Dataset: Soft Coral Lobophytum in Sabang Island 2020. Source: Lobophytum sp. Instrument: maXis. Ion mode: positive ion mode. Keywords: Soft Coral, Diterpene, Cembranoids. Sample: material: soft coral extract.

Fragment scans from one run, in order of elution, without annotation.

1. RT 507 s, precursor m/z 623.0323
#Peak m/z	Relative
269.9233	3.76
289.9297	4.94
331.9441	7.68
339.1851	5.26
351.9501	7.38
353.9469	3.92
393.9642	17.28
395.9597	4.02
413.9710	10.66
415.9665	9.38
455.9825	17.56
457.9781	4.48
475.9888	19.82
477.9862	31.13
540.0048	79.50
541.0070	10.23
558.0146	27.66
623.0325	100.00

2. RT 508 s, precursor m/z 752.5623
#Peak m/z	Relative
104.0755	15.62
121.0717	6.05
184.0522	24.54
203.1605	11.83
294.3060	11.08
307.2896	9.78
361.2656	100.00
362.2666	27.00
392.2853	24.60
467.2761	6.94
485.2837	42.70
486.2872	8.94
611.5339	7.19
613.5527	11.90
749.4878	10.97
749.5438	8.18
750.4782	6.16
750.5909	34.91

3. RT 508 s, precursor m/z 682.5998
#Peak m/z	Relative
84.9942	14.59
95.0530	3.63
144.0762	5.69
283.1774	3.60
339.1808	3.79
339.2447	3.44
341.1960	3.51
367.2768	9.20
367.3100	10.03
369.1941	21.02
370.2011	4.83
426.3539	4.09
429.2216	13.37
621.4128	6.52
679.4617	3.46
679.5696	4.21
680.5836	25.60
682.5992	100.00

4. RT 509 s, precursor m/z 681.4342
#Peak m/z	Relative
84.9945	7.98
95.0527	1.91
265.2388	1.83
269.1617	1.82
339.2444	2.11
353.1977	2.18
367.2760	4.47
369.1947	21.17
370.2005	4.69
387.2069	1.99
429.2189	10.26
430.2232	2.74
621.4142	6.30
622.4174	3.27
678.5679	4.08
679.4558	3.59
679.5698	2.90
681.4356	100.00

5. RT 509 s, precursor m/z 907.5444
#Peak m/z	Relative
184.0535	0.93
207.9831	0.97
313.2590	0.81
497.3001	0.63
651.2957	2.14
659.3616	6.08
660.3664	2.03
685.6158	0.92
709.5288	0.60
745.4885	1.46
746.4967	0.83
767.4719	0.78
892.6301	0.72
904.6027	0.71
904.6917	0.95
905.5733	0.61
905.6970	0.84
907.5437	100.00

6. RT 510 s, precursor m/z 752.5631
#Peak m/z	Relative
95.0535	6.11
104.0769	10.53
107.0559	5.54
119.0578	7.68
129.0269	7.61
184.0527	21.52
203.1601	11.87
269.2124	5.94
294.3029	10.40
307.2867	12.51
361.2657	100.00
362.2686	21.74
392.2860	29.93
393.2918	6.98
485.2832	7.12
611.5389	7.03
613.5552	10.66
750.5891	24.78

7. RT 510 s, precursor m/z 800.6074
#Peak m/z	Relative
86.0634	0.77
104.0761	17.72
105.0787	1.01
132.0748	7.37
133.0782	0.60
178.0861	1.78
184.0525	8.35
185.0556	0.97
361.2664	0.51
472.3600	1.09
544.3613	0.69
797.6301	0.72
800.6075	100.00

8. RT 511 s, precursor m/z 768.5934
#Peak m/z	Relative
184.0522	100.00
185.0555	6.48
491.2572	3.66
517.2740	2.59
768.5940	6.71

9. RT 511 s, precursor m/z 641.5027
#Peak m/z	Relative
95.0526	11.72
243.1936	10.13
260.2230	37.11
262.2376	17.11
264.2531	17.90
280.2495	21.00
325.2025	11.38
334.3009	20.08
341.1979	14.77
498.4639	90.58
499.4665	26.20
500.4785	31.42
502.4933	28.71
516.4738	100.00
517.4794	42.29
518.4877	37.87
520.5054	19.03
639.4069	10.93

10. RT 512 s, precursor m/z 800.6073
#Peak m/z	Relative
86.0624	0.68
104.0761	18.23
105.0794	1.18
132.0749	8.62
133.0775	0.65
178.0853	1.78
184.0523	7.84
185.0566	1.07
472.3587	0.94
544.3623	0.78
797.6263	0.61
800.6069	100.00

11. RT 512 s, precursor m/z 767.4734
#Peak m/z	Relative
184.0523	100.00
185.0552	5.94
491.2582	6.57
517.2755	4.33
767.4742	38.06

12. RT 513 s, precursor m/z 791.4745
#Peak m/z	Relative
104.0766	1.44
146.9559	3.49
184.0521	42.14
243.0672	1.69
313.2617	1.41
515.2590	15.98
516.2617	6.03
517.2731	17.40
518.2769	5.05
585.5245	2.06
607.5085	3.55
731.4979	7.24
732.5057	4.77
733.5069	1.81
788.6061	4.97
789.5541	1.90
789.6134	3.41
791.4737	100.00

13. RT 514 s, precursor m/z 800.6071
#Peak m/z	Relative
86.0621	0.71
104.0761	18.05
105.0795	1.38
132.0750	8.94
133.0781	0.58
178.0864	1.86
184.0522	7.76
185.0560	1.01
472.3600	1.25
544.3647	0.74
800.6069	100.00

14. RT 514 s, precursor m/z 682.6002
#Peak m/z	Relative
83.0508	1.91
84.9948	15.30
95.0530	1.78
144.0752	3.19
237.2052	1.63
257.2341	1.96
265.2383	2.82
297.1925	2.63
339.2439	3.10
353.2005	4.68
367.2755	8.38
369.1959	2.27
426.3513	2.66
679.4642	1.79
679.5669	3.55
680.4516	1.67
680.5833	21.24
682.5992	100.00

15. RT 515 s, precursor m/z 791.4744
#Peak m/z	Relative
86.0617	3.56
104.0759	5.00
132.0744	3.18
146.9574	8.58
184.0518	100.00
185.0562	3.67
313.2635	3.16
515.2592	3.08
585.5264	5.19
607.5034	8.63
731.5008	26.29
732.5046	13.62
733.5102	5.49
787.5740	2.76
788.6039	14.87
789.5248	5.45
789.6079	10.38
791.4751	20.70

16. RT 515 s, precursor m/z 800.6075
#Peak m/z	Relative
86.0630	0.65
104.0762	19.31
105.0795	1.12
132.0748	8.13
133.0782	0.52
178.0851	1.72
184.0521	6.97
185.0563	0.75
472.3609	0.98
544.3597	0.65
797.6257	0.73
800.6069	100.00

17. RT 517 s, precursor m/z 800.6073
#Peak m/z	Relative
86.0625	0.59
104.0763	19.82
105.0792	1.21
132.0751	7.92
133.0778	0.61
178.0853	1.40
184.0523	6.44
185.0558	0.67
472.3600	1.08
544.3607	1.06
800.6074	100.00

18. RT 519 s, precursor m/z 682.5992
#Peak m/z	Relative
84.9947	13.13
123.0889	2.42
129.9754	3.60
144.0778	2.67
147.9875	3.80
165.0686	2.53
334.2037	4.79
339.2446	3.24
353.2001	5.90
367.2781	5.64
556.4673	18.68
557.4709	6.40
574.4757	15.84
575.4852	5.40
679.5718	2.51
680.4636	2.83
680.5801	16.94
682.5991	100.00

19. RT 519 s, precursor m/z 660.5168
#Peak m/z	Relative
245.2110	5.42
262.2386	68.46
263.2409	15.20
292.2500	5.49
296.2464	17.38
325.2028	7.78
326.2104	12.55
350.2957	5.78
356.1858	23.29
357.1955	11.29
486.4633	8.12
498.4660	6.42
516.4745	81.01
517.4781	31.35
518.4823	5.65
534.4860	100.00
535.4886	38.55
536.4901	7.47

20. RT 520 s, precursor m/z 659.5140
#Peak m/z	Relative
245.2108	6.38
262.2386	81.84
263.2420	18.16
278.2345	5.85
292.2508	5.87
296.2464	20.94
326.2102	6.61
356.1861	19.29
357.1912	8.81
486.4656	8.89
498.4644	7.07
516.4751	96.39
517.4781	36.82
518.4814	6.82
534.4855	100.00
535.4887	39.23
536.4944	7.41
656.5731	7.73

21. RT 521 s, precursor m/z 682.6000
#Peak m/z	Relative
84.9942	15.34
129.9755	3.13
144.0760	3.56
147.9879	4.52
283.1735	2.32
339.2413	5.25
353.1996	8.11
367.2748	8.36
368.2802	3.37
428.2347	4.61
429.2299	2.30
556.4674	22.13
557.4723	5.80
574.4785	24.68
575.4829	8.97
679.5632	2.58
680.5844	15.11
682.5989	100.00

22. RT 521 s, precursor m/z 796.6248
#Peak m/z	Relative
86.0627	2.13
104.0762	70.17
105.0799	2.42
132.0749	27.49
178.0859	6.63
184.0523	100.00
185.0564	6.79
472.3590	5.38
490.3707	2.06
517.2744	23.45
518.2786	8.92
544.3625	3.81
735.4999	2.46
793.4901	99.27
794.4933	61.82
796.6262	7.73

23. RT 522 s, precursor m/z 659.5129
#Peak m/z	Relative
126.0037	5.89
262.2386	82.13
263.2410	15.88
278.2336	6.60
292.2526	6.26
296.2469	20.21
350.2965	7.86
356.1872	12.57
486.4641	9.59
498.4644	8.00
516.4754	94.78
517.4780	38.70
518.4816	8.35
534.4859	100.00
535.4893	40.21
536.4925	7.40
656.5728	7.79
657.4323	9.89

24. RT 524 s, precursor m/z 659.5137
#Peak m/z	Relative
245.2108	5.81
262.2390	74.51
263.2420	15.42
292.2511	5.57
296.2475	20.56
325.2043	5.25
350.2975	5.58
369.1949	6.27
486.4647	8.84
498.4641	6.79
516.4744	81.10
517.4788	32.74
518.4783	5.22
534.4858	100.00
535.4891	38.38
536.4915	7.80
656.5751	7.89
657.4338	30.79

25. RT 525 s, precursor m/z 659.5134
#Peak m/z	Relative
126.0038	6.29
245.2110	6.05
262.2383	69.82
263.2414	14.49
274.2391	4.90
292.2506	5.78
296.2464	17.64
350.2949	5.89
355.1787	6.13
369.1941	5.02
486.4649	8.40
516.4753	82.86
517.4797	30.49
534.4858	100.00
535.4897	40.36
536.4940	5.83
656.5746	7.74
657.4323	23.33

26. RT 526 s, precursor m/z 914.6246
#Peak m/z	Relative
179.1569	18.85
257.2109	100.00
258.2144	22.02
274.2404	35.40
275.2225	26.32
280.2503	74.12
281.2552	19.43
292.2492	16.28
376.3123	39.99
394.3250	41.16
536.4824	32.81
554.4913	87.16
555.4937	36.43
572.5032	87.40
573.5070	26.10
734.5600	27.76
735.5637	20.24
911.5610	18.01

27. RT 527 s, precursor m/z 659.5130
#Peak m/z	Relative
126.0027	4.53
245.2114	6.56
262.2383	80.57
263.2420	14.73
296.2466	20.97
297.2490	5.21
350.2958	6.56
355.1815	6.22
486.4606	10.23
498.4634	8.42
516.4744	87.60
517.4779	34.42
518.4822	6.08
534.4847	100.00
535.4889	38.72
536.4929	7.13
656.5735	9.25
657.4356	15.33

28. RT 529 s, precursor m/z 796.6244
#Peak m/z	Relative
86.0631	4.43
104.0760	80.66
105.0801	3.96
132.0746	33.03
133.0785	2.05
178.0848	6.40
184.0525	100.00
185.0559	5.81
472.3625	3.87
527.2967	9.33
544.3610	4.47
793.4908	4.19
794.5123	3.29
796.6242	7.11

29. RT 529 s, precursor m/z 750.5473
#Peak m/z	Relative
104.0763	14.81
119.0571	12.87
184.0525	85.40
185.0545	19.30
203.1600	13.29
294.3033	17.87
307.2889	27.00
330.2677	13.18
359.2492	89.99
360.2520	31.42
361.2650	100.00
362.2705	15.32
392.2851	56.59
393.2881	13.60
613.5546	90.09
614.5572	22.12
747.6107	14.76
748.6077	14.60

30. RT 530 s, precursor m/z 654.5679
#Peak m/z	Relative
84.9948	12.78
99.0116	1.79
123.0889	1.95
144.0762	2.82
209.1697	1.79
237.2050	2.15
239.2204	2.73
262.2375	8.95
267.2555	2.24
269.1634	1.81
296.2471	2.06
311.2106	6.07
339.2437	7.71
340.2498	2.76
355.1786	2.29
516.4754	9.31
534.4889	7.35
654.5674	100.00

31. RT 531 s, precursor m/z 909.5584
#Peak m/z	Relative
184.0520	0.82
207.9781	0.64
313.2652	0.83
314.2658	0.65
653.3199	2.83
654.3193	1.00
659.3638	7.19
660.3636	2.75
679.4736	0.69
747.5063	0.72
907.4663	0.55
909.5596	100.00

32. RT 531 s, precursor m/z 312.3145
#Peak m/z	Relative
93.0361	4.71
95.0522	3.63
97.0296	3.53
97.0681	3.68
114.0978	3.34
116.0777	10.16
133.0338	3.73
145.9840	3.43
161.0692	3.38
179.0444	3.34
187.0042	4.42
187.0950	3.34
202.8500	3.29
213.1459	3.49
268.2885	10.85
269.2920	3.88
312.3136	100.00

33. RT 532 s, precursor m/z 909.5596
#Peak m/z	Relative
184.0526	1.27
207.9792	1.57
313.2622	1.29
653.3169	1.99
654.3189	0.78
659.3627	7.22
660.3637	1.42
679.4702	1.86
680.4792	1.41
738.5351	1.82
739.5534	1.04
747.5075	1.28
763.5212	0.80
770.5045	0.85
906.7677	1.26
907.4752	0.89
907.5750	0.87
909.5601	100.00

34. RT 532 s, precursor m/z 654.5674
#Peak m/z	Relative
84.9939	17.48
121.0729	3.00
144.0770	4.02
209.1728	2.27
237.2041	2.24
239.2221	2.68
262.2386	8.47
296.2466	2.38
311.2092	6.80
339.2411	8.36
353.1971	2.25
356.1860	3.12
398.3225	2.29
486.4629	2.28
516.4741	7.88
534.4845	7.55
652.5380	2.17
654.5674	100.00

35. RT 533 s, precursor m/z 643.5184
#Peak m/z	Relative
256.2473	5.53
262.2386	59.18
263.2426	14.17
264.2549	19.63
280.2499	20.89
325.2043	5.71
339.1814	5.23
341.1993	12.15
500.4795	91.31
501.4824	34.16
502.4923	23.12
518.4904	100.00
519.4943	39.06
520.5048	26.83
521.5080	5.65
522.5228	6.62
640.5118	6.48
641.4231	13.46

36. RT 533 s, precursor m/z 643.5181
#Peak m/z	Relative
95.0532	4.44
256.2503	4.57
262.2389	66.41
263.2411	14.61
264.2536	14.37
280.2505	30.32
281.2541	5.65
334.3001	4.88
341.2000	6.75
500.4796	95.95
501.4831	36.72
502.4928	19.51
503.4971	4.19
518.4903	100.00
519.4947	37.33
520.5032	16.53
625.5062	5.25
641.4237	7.02

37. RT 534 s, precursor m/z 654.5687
#Peak m/z	Relative
84.9941	11.08
109.0718	2.02
135.0901	2.10
144.0766	4.46
237.2057	2.76
239.2221	2.19
262.2393	4.98
296.2462	2.05
311.2122	6.29
323.1877	2.22
339.2428	7.43
340.2476	4.41
356.1925	4.09
516.4764	6.31
530.4886	2.02
534.4879	8.36
652.5182	2.05
654.5673	100.00

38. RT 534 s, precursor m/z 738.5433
#Peak m/z	Relative
86.0626	8.13
146.9572	35.35
182.0358	8.03
184.0526	86.87
361.2670	13.98
437.1903	6.34
483.2708	10.95
533.4901	21.61
534.4894	8.61
555.4728	26.15
556.4772	6.22
613.5577	7.79
679.4678	100.00
680.4747	40.75
681.4832	15.38
736.5059	7.99
736.5534	9.68
738.5428	59.33

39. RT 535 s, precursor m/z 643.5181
#Peak m/z	Relative
95.0532	2.98
119.0571	2.57
126.0038	3.21
133.0742	2.76
245.2112	3.68
256.2486	3.28
262.2386	63.48
263.2417	14.05
280.2502	23.74
281.2532	4.89
334.3001	4.13
500.4796	94.82
501.4831	35.82
502.4891	7.82
518.4904	100.00
519.4936	38.06
520.4984	8.16
625.5060	4.61

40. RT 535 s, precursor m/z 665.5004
#Peak m/z	Relative
129.9745	11.82
147.9884	85.01
300.2753	3.56
311.2800	3.03
329.1024	5.11
357.0969	6.21
389.1284	3.74
538.5182	20.15
539.5229	8.59
540.4739	82.03
541.4769	31.59
542.4813	6.29
558.4850	88.53
559.4887	37.23
560.4919	8.66
662.4482	4.08
663.4560	5.91
665.5005	100.00

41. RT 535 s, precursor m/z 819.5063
#Peak m/z	Relative
184.0526	48.39
507.2698	3.57
517.2775	26.00
518.2766	3.92
543.2938	5.81
591.4935	15.05
592.5020	6.43
635.5414	3.62
687.4771	7.65
759.5317	7.10
763.5149	41.06
764.5200	13.33
798.5901	4.21
815.6298	11.46
816.6196	12.12
817.5138	5.71
817.6149	7.78
819.5068	100.00

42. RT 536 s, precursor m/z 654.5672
#Peak m/z	Relative
84.9950	16.15
95.0519	2.11
135.0941	1.68
144.0742	3.99
191.1594	2.65
209.1712	2.80
237.2039	1.66
262.2388	4.80
311.2097	4.69
323.1904	1.95
339.1835	1.86
339.2420	9.67
340.2472	2.41
371.1779	2.61
516.4718	6.99
534.4856	6.34
652.5189	1.61
654.5678	100.00

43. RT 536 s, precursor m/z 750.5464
#Peak m/z	Relative
104.0756	18.81
133.0750	14.61
145.0755	14.59
184.0524	89.79
185.0569	17.48
294.3022	19.35
307.2888	30.10
359.2490	100.00
360.2540	30.00
361.2645	84.03
362.2674	17.53
392.2862	60.45
393.2860	15.27
613.5551	98.14
614.5566	21.74
687.4783	30.05
747.6074	13.32
748.5194	14.59

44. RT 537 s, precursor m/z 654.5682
#Peak m/z	Relative
84.9945	11.96
109.0702	2.58
144.0766	4.61
219.1937	2.08
257.2324	1.99
262.2381	1.89
311.2136	7.01
312.2147	2.44
339.1804	2.08
339.2427	6.30
369.1930	1.93
371.1752	2.60
429.2195	2.51
516.4772	3.78
534.4830	4.38
651.4360	1.83
652.5607	2.18
654.5670	100.00

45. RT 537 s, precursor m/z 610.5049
#Peak m/z	Relative
81.0351	2.82
84.9933	10.45
95.0529	10.03
109.0715	4.74
144.0757	5.00
151.1237	12.14
165.1404	4.50
175.1267	3.32
193.1388	10.50
239.2233	3.58
257.2322	5.79
295.1781	31.42
296.1799	8.01
297.1835	3.04
355.1844	3.92
357.1980	6.62
608.6738	5.88
610.5044	100.00

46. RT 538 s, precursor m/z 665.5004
#Peak m/z	Relative
101.9399	3.73
129.9752	16.19
147.9883	92.87
148.9915	3.73
166.0005	3.17
300.2751	3.00
311.2830	2.71
500.4788	2.56
538.5179	16.80
539.5214	4.51
540.4731	89.11
541.4772	35.33
542.4807	5.11
558.4841	91.55
559.4877	33.42
560.4919	6.27
663.4625	2.93
665.4999	100.00

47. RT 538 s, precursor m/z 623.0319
#Peak m/z	Relative
262.2391	20.74
289.9336	4.57
291.9263	3.45
331.9450	6.40
351.9505	6.71
393.9629	14.66
413.9703	9.63
415.9673	8.21
455.9855	12.37
457.9792	5.02
475.9897	16.83
477.9858	27.59
478.9846	3.54
500.4789	8.16
540.0042	75.64
541.0063	9.90
558.0143	24.38
623.0315	100.00

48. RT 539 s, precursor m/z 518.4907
#Peak m/z	Relative
79.0208	3.17
81.0362	5.00
83.0527	3.48
95.0535	6.44
109.0714	8.30
123.0900	3.32
133.0758	3.23
245.2091	4.30
256.2489	6.09
262.2390	23.51
263.2426	4.18
280.2513	50.39
281.2559	7.99
334.3000	9.12
500.4774	100.00
501.4834	43.65
502.4863	10.60
518.4890	45.26

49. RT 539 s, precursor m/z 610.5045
#Peak m/z	Relative
81.0359	3.52
84.9942	11.24
95.0540	4.95
109.0717	5.55
149.1083	2.96
151.1241	6.50
157.0249	3.04
165.1419	5.65
175.1266	5.15
193.1378	12.55
257.2332	3.71
295.1782	34.03
296.1825	6.56
325.2007	3.37
355.1733	4.35
357.1929	6.48
359.2074	2.33
610.5023	100.00

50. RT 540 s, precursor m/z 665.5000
#Peak m/z	Relative
101.9418	2.89
129.9752	15.78
147.9884	98.73
148.9900	2.84
166.0017	2.76
300.2781	4.08
311.2834	2.78
500.4769	3.85
518.4926	2.97
538.5165	17.48
539.5235	6.88
540.4730	86.43
541.4761	37.26
542.4832	5.97
558.4841	100.00
559.4882	40.84
560.4924	8.53
665.4997	92.87

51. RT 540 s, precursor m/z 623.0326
#Peak m/z	Relative
262.2402	16.92
290.9141	4.07
331.9431	7.66
351.9502	7.09
393.9644	15.38
395.9589	4.88
413.9701	11.04
415.9676	11.44
455.9851	14.30
457.9757	4.20
475.9907	15.31
477.9850	32.07
500.4772	7.10
540.0032	73.85
541.0059	8.28
558.0157	24.41
623.0322	100.00

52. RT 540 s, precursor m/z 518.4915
#Peak m/z	Relative
79.0196	5.72
81.0346	5.80
83.0503	5.05
95.0550	6.22
97.0696	5.23
105.0389	3.92
133.0743	4.30
147.0906	4.34
184.0539	3.39
256.2498	5.27
262.2393	19.49
280.2509	46.31
281.2523	10.18
334.3003	9.11
500.4805	100.00
501.4840	37.48
502.4924	7.03
518.4885	42.58

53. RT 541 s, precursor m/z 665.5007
#Peak m/z	Relative
101.9403	2.90
129.9757	17.75
147.9884	90.58
148.9904	2.59
300.2784	6.01
311.2818	2.94
500.4811	3.61
518.4883	2.66
538.5187	16.81
539.5201	7.90
540.4724	89.26
541.4766	37.52
542.4826	6.05
558.4841	95.07
559.4885	37.48
560.4894	7.40
663.4634	3.60
665.5003	100.00

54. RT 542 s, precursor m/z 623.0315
#Peak m/z	Relative
262.2388	15.77
289.9319	4.22
331.9447	6.25
351.9509	4.91
353.9473	3.24
393.9629	16.09
413.9698	9.87
415.9651	8.93
455.9839	12.70
475.9886	14.94
477.9846	25.19
500.4798	5.56
540.0040	74.26
541.0090	7.58
558.0150	19.90
623.0315	100.00

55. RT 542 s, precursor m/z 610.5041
#Peak m/z	Relative
81.0368	3.20
84.9943	11.43
95.0531	4.86
109.0705	6.52
121.0728	3.29
144.0734	2.89
151.1239	6.81
165.1408	6.09
175.1274	5.03
193.1389	15.19
257.2336	4.32
295.1783	49.02
296.1792	6.52
339.1855	3.54
355.1772	3.79
357.1933	6.65
607.4174	3.90
610.5034	100.00

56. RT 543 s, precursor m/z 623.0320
#Peak m/z	Relative
262.2382	11.99
269.9226	4.21
289.9300	4.25
331.9445	7.10
351.9508	5.68
373.9561	3.78
393.9637	14.80
413.9719	10.70
415.9668	10.81
455.9840	11.43
475.9903	14.91
477.9858	23.63
500.4820	4.84
540.0038	85.29
541.0059	11.52
558.0180	24.03
623.0323	100.00

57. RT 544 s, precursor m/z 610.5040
#Peak m/z	Relative
84.9945	15.00
95.0531	2.89
109.0713	3.86
144.0758	4.07
151.1232	4.45
165.1393	4.68
175.1248	3.98
193.1391	15.66
239.2177	3.12
257.2323	5.61
267.1464	2.79
295.1784	45.87
296.1805	8.58
355.1780	10.36
357.1939	10.02
607.4246	5.92
608.6724	3.26
610.5039	100.00

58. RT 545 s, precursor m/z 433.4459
#Peak m/z	Relative
223.0799	0.68
293.2833	6.40
294.2876	2.16
363.3643	16.82
364.3661	3.67
431.2537	0.54
431.3360	0.83
433.4459	100.00

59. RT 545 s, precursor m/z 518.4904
#Peak m/z	Relative
91.0212	4.73
96.0456	5.50
97.0674	7.07
133.0752	5.24
147.0902	5.13
181.0678	3.92
256.2487	6.16
262.2383	17.81
263.2418	5.46
280.2501	48.44
281.2529	13.45
334.2963	6.85
500.4773	100.00
501.4850	43.75
502.4900	7.37
515.3618	7.59
516.3611	4.91
518.4897	36.74

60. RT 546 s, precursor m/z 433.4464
#Peak m/z	Relative
179.1217	0.67
181.0638	0.58
233.1004	0.50
293.2826	6.07
294.2885	1.08
349.1496	0.52
363.3658	17.07
364.3689	4.30
365.3719	0.80
377.2994	0.73
431.2224	0.58
433.4464	100.00

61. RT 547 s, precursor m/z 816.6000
#Peak m/z	Relative
104.0762	10.92
132.0759	5.00
146.9566	6.71
184.0524	44.46
556.4681	6.12
591.4937	6.70
592.4982	4.08
611.5383	4.12
633.5237	9.67
757.5142	31.59
758.5172	9.25
759.5275	10.49
760.5361	3.74
798.5929	12.40
799.5929	9.41
813.6218	3.57
814.6248	100.00
816.6041	77.73

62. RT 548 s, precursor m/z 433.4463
#Peak m/z	Relative
293.2824	4.55
311.2822	0.85
363.3650	13.53
364.3683	3.36
377.3011	0.51
431.3472	0.52
433.4461	100.00

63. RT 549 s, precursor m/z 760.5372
#Peak m/z	Relative
184.0524	5.60
196.0550	0.70
213.9150	0.76
293.2764	0.58
349.1891	2.55
350.1898	0.62
456.4015	1.23
507.1606	1.46
518.4932	1.02
580.4689	0.67
598.4816	2.45
599.4819	0.76
711.3889	0.56
757.4122	0.60
757.5750	4.43
758.4899	0.56
758.5780	3.07
760.5362	100.00

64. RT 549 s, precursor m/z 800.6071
#Peak m/z	Relative
86.0630	0.72
104.0760	18.44
105.0801	1.30
132.0750	7.90
133.0777	0.54
178.0850	1.64
184.0523	5.34
185.0562	0.58
472.3576	0.96
544.3616	0.96
800.6068	100.00

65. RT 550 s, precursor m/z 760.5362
#Peak m/z	Relative
184.0529	19.86
213.9130	2.60
262.2399	2.02
349.1891	7.12
350.1913	2.12
456.4008	2.38
502.5016	2.04
507.1657	2.91
509.1794	2.55
598.4816	2.60
625.5197	2.26
689.4932	2.88
699.4609	2.17
757.4705	2.46
757.5757	17.26
758.4793	1.95
758.5853	13.51
760.5349	100.00

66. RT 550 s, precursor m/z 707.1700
#Peak m/z	Relative
95.0552	3.21
184.0527	8.44
313.2587	4.22
356.0627	3.27
357.0602	4.18
361.2679	5.66
390.2941	7.45
392.3069	4.46
400.3281	4.57
454.2878	6.96
646.5396	37.50
647.5443	14.98
703.5566	6.50
704.4984	6.56
704.5858	15.22
705.4789	6.91
705.5839	7.19
707.1705	100.00

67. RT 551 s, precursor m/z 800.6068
#Peak m/z	Relative
86.0626	0.60
104.0761	19.38
105.0797	1.16
132.0749	7.68
133.0784	0.62
178.0867	1.48
184.0523	5.98
185.0551	0.88
472.3589	0.86
544.3613	0.88
797.6247	0.51
800.6069	100.00

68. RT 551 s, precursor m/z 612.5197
#Peak m/z	Relative
84.9945	22.24
137.1056	3.38
144.0760	6.95
157.0248	6.60
177.1436	4.63
195.1547	7.01
239.2203	4.38
257.2325	5.51
267.1451	13.94
295.1784	10.05
297.1933	23.66
298.1968	5.66
355.1806	3.97
357.1949	5.81
359.2130	3.16
609.4126	3.27
610.5042	65.67
612.5197	100.00

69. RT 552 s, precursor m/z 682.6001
#Peak m/z	Relative
84.9940	10.99
135.0956	1.87
147.9895	2.01
159.0938	1.77
184.0518	2.18
285.2093	1.86
334.1994	1.91
339.2468	8.01
340.2417	1.82
367.2749	2.85
369.1989	3.69
398.3216	1.85
429.2178	2.35
679.4564	1.79
679.5339	2.00
680.4978	3.32
680.5800	16.16
682.5996	100.00

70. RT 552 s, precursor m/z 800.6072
#Peak m/z	Relative
86.0625	0.60
104.0761	19.96
105.0795	1.06
132.0750	8.37
133.0778	0.75
178.0854	2.03
184.0520	6.66
185.0562	1.17
472.3586	1.20
544.3610	0.79
797.6245	0.64
800.6068	100.00

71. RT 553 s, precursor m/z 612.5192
#Peak m/z	Relative
84.9945	19.69
95.0540	2.44
109.0700	2.54
144.0771	4.12
157.0257	4.73
177.1424	4.70
195.1548	5.65
239.2211	3.63
257.2338	4.30
267.1465	10.07
295.1789	3.46
297.1944	22.61
298.1957	5.58
355.1794	6.67
356.2709	2.33
357.1939	7.84
610.5036	40.41
612.5194	100.00

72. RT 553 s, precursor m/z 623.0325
#Peak m/z	Relative
84.9945	6.32
165.1404	7.54
189.1428	5.45
207.1558	9.68
262.2397	4.41
331.9453	10.12
351.9496	5.60
393.9631	16.50
413.9704	10.84
415.9671	11.12
455.9802	12.00
457.9797	5.49
475.9893	15.70
477.9848	28.15
540.0034	82.84
541.0078	8.58
558.0147	27.78
623.0322	100.00

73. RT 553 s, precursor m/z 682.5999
#Peak m/z	Relative
84.9941	11.18
169.0774	4.22
187.0908	4.21
213.1096	3.42
297.1777	3.80
329.2014	4.03
339.2427	7.28
367.2771	3.73
369.1965	42.72
370.2011	6.58
387.2034	8.18
429.2185	25.85
625.4437	14.97
626.4502	5.25
679.4692	3.35
680.4901	4.24
680.5818	17.52
682.6003	100.00

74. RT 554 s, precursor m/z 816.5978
#Peak m/z	Relative
104.0762	10.69
132.0744	4.99
146.9568	9.58
184.0522	44.90
462.1584	4.18
556.4664	5.96
633.5258	9.78
634.5295	5.15
750.5512	26.12
751.5522	8.10
757.5189	24.68
758.5206	15.71
759.5325	11.90
763.5136	4.78
798.5938	15.14
799.5958	8.03
814.6235	100.00
816.6042	70.41
